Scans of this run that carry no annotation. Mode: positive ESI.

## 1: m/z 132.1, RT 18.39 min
LARGE: 62.9; 90.9; 104.0. MEDIUM: 55.9; 61.9; 132.0. SMALL: 72.9; 90.9.

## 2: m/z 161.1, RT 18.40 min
LARGE: 91.1; 146.1; 161.1; 161.1. MEDIUM: 77.0; 161.1.

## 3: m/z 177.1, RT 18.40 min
LARGE: 94.9; 135.9; 149.0; 177.1. MEDIUM: 59.9; 121.0; 127.0; 159.1. SMALL: 177.1.

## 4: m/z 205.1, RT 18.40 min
LARGE: 57.9; 123.1.

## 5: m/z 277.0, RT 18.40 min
LARGE: 277.1; 277.1; 277.2; 277.2.

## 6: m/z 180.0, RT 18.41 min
LARGE: 96.9; 180.1.

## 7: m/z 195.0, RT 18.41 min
LARGE: 77.0; 95.0; 121.0; 149.1; 167.1. MEDIUM: 65.0; 89.1; 93.0; 93.1; 167.1.

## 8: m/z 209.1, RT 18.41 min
LARGE: 177.9; 209.1.

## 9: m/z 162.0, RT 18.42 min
LARGE: 73.0; 116.1; 162.1. MEDIUM: 70.1; 116.1; 146.1; 162.1; 162.1. SMALL: 74.9; 132.1.

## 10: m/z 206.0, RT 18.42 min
LARGE: 73.0; 118.9; 206.0; 206.1.

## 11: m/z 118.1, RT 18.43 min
LARGE: 58.1; 76.9; 118.1. MEDIUM: 55.9; 59.1; 59.9; 61.9; 72.9. SMALL: 71.9; 89.9.

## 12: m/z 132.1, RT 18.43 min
LARGE: 62.9; 90.9; 104.0. MEDIUM: 88.9. SMALL: 91.0; 131.9.

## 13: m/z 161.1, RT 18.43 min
LARGE: 65.0; 73.9; 115.0; 133.1; 145.1; 146.1; 161.1; 161.1. MEDIUM: 91.1.

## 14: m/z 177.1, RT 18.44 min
LARGE: 94.9; 135.9; 149.0. MEDIUM: 57.9; 177.1. SMALL: 153.1; 177.1.

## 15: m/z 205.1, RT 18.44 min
LARGE: 123.1. MEDIUM: 117.1; 149.0. SMALL: 135.1.

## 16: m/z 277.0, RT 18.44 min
LARGE: 173.0; 277.1; 277.2.

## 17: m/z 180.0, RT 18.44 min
LARGE: 52.9; 81.1.

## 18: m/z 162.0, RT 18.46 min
LARGE: 73.0; 116.1; 162.1; 162.1. MEDIUM: 58.9; 91.1; 100.0; 127.0; 146.1; 162.1.

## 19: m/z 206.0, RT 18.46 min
LARGE: 160.1; 206.2.

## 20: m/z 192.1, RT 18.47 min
LARGE: 192.1.

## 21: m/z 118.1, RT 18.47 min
LARGE: 58.1; 118.1. MEDIUM: 59.9; 61.9; 72.9; 76.9; 89.9. SMALL: 59.1; 68.9; 101.0.

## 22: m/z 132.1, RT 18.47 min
LARGE: 62.9; 104.0. MEDIUM: 90.9; 90.9; 90.9; 132.0. SMALL: 57.9; 61.9; 103.0; 104.0.

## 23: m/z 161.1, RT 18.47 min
LARGE: 79.1; 85.0; 105.1; 161.1; 161.1; 161.1. MEDIUM: 145.1; 146.1.

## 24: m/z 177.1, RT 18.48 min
LARGE: 94.9; 135.9; 149.0; 177.2. MEDIUM: 59.9; 77.0; 149.0; 162.1; 177.1.

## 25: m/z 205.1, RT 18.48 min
LARGE: 67.1; 123.1.

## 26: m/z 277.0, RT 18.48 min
LARGE: 277.1; 277.2. MEDIUM: 217.9; 277.1; 277.1.

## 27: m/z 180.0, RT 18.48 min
LARGE: 108.1; 180.1.

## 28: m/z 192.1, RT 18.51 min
LARGE: 64.9; 134.1.

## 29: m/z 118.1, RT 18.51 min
LARGE: 58.1; 59.9; 118.1. MEDIUM: 55.9; 59.1; 61.9; 71.9; 72.9; 76.9. SMALL: 72.9.

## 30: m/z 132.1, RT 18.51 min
LARGE: 62.9; 104.0. MEDIUM: 90.9; 132.0. SMALL: 55.9.

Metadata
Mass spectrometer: ABI Sciex 5600 TripleTOF
Study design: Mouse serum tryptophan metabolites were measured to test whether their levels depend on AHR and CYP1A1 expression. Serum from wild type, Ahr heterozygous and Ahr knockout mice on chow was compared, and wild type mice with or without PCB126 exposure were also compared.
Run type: standard
Run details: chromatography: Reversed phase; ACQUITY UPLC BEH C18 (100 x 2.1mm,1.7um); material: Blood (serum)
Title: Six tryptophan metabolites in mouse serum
